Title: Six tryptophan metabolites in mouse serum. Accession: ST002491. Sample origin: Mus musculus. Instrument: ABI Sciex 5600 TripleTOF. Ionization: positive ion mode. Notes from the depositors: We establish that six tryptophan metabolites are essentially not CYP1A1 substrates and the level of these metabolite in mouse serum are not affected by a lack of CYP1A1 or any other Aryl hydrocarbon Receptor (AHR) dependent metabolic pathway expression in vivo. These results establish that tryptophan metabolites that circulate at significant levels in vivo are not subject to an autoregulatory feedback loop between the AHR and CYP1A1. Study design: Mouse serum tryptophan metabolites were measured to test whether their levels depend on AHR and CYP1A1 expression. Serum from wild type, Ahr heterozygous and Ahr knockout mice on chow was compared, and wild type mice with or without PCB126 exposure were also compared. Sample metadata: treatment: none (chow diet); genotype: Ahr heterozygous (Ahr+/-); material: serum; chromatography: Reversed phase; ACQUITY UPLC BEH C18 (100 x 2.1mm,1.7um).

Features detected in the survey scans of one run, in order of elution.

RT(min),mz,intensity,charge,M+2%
18.13,858.594,4.4e3,-,-
18.13,720.586,4.4e3,-,-
18.13,245.225,4.4e3,-,-
18.13,746.602,4.3e3,-,-
18.13,799.663,4.0e3,1,-
18.13,813.672,3.8e3,-,-
18.13,747.606,3.6e3,-,-
18.13,797.616,3.3e3,-,-
18.13,825.624,3.0e3,-,-
18.13,876.579,2.9e3,-,-
18.13,784.583,2.0e3,1,-
18.17,331.262,1.6e4,-,-
18.17,776.554,4.8e3,-,-
18.17,815.058,4.7e3,-,-
18.17,833.576,3.4e3,-,-
18.17,606.444,3.3e3,-,-
18.17,607.448,2.9e3,-,-
18.17,661.311,2.5e3,-,-
18.22,820.614,3.6e3,-,-
18.22,754.570,3.3e3,-,-
18.22,791.562,2.4e3,-,-
18.22,816.554,2.4e3,-,-
18.22,802.609,2.3e3,-,-
18.22,859.610,1.9e3,-,-
18.26,772.610,2.3e3,-,-
18.26,862.627,2.0e3,-,-
18.26,797.580,2.0e3,1,-
18.26,790.557,1.8e3,-,-
18.35,678.465,4.9e3,-,-
18.35,603.527,2.8e3,-,-
18.35,457.346,2.4e3,-,-
18.35,778.570,2.1e3,1,-
18.35,760.584,1.8e3,-,-
18.39,816.538,6.3e3,1,23
18.39,814.554,3.3e3,-,-
18.39,871.875,2.0e3,-,-
18.39,816.628,2.0e3,-,-
18.43,660.301,3.5e3,-,-
18.43,452.392,2.2e3,-,-
18.48,788.603,1.9e5,-,-
18.48,748.597,2.0e3,-,-
18.52,552.400,2.4e4,1,-
18.52,421.761,5.0e3,-,-
18.56,815.559,3.8e3,2,-
18.56,798.087,3.0e3,-,-
18.56,798.617,1.8e3,-,-
18.61,809.077,4.0e3,-,-
18.61,422.761,3.1e3,2,-
18.61,806.575,1.7e3,-,-
18.65,787.600,1.0e6,-,-
18.65,772.613,2.3e3,-,-
18.65,747.600,2.1e3,-,-
18.65,802.619,2.0e3,-,-
18.65,816.053,1.8e3,-,-
18.69,506.358,6.0e3,1,-
18.69,795.736,3.9e3,-,-
18.69,889.516,2.7e3,-,-
18.69,839.625,2.4e3,-,-
18.69,747.613,2.3e3,-,-
18.74,422.264,3.4e3,-,-
18.74,784.083,2.8e3,1,-
18.74,862.625,2.5e3,-,-
18.74,603.531,2.0e3,-,-
18.74,758.566,2.0e3,-,-
18.74,859.596,1.8e3,-,-
18.78,798.585,2.6e3,-,-
18.82,821.593,3.0e3,-,-
18.82,820.610,2.8e3,-,-
18.82,810.080,2.3e3,-,-
18.82,773.630,2.3e3,-,-
18.82,754.568,2.0e3,-,-
18.82,786.723,1.8e3,-,-
18.86,357.298,1.8e4,1,-
18.86,339.288,4.8e3,1,-
18.86,379.282,3.4e3,-,-
18.86,799.653,2.5e3,-,-
18.86,265.251,2.1e3,-,-
18.91,412.776,5.5e3,1,-
18.91,578.414,4.3e3,-,-
18.91,769.553,3.2e3,-,-
18.91,858.595,2.5e3,-,-
18.91,876.563,1.7e3,1,-
18.95,796.617,4.1e3,-,-
18.95,828.562,3.2e3,-,-
18.95,805.569,2.2e3,2,-
18.99,785.644,4.5e3,-,-
18.99,763.600,3.3e3,1,-
18.99,776.548,2.4e3,1,-
18.99,603.289,1.9e3,1,-
19.04,798.594,3.4e3,-,-
19.04,413.277,3.3e3,2,-
19.04,812.671,3.0e3,-,-
19.04,778.565,2.9e3,1,-
19.04,784.084,2.4e3,-,-
19.04,820.622,2.0e3,-,-
19.08,621.301,2.0e3,-,-
19.12,822.591,2.2e3,-,-
19.12,755.574,1.8e3,-,-
19.17,909.510,1.9e3,1,-
19.21,797.585,2.1e3,-,-
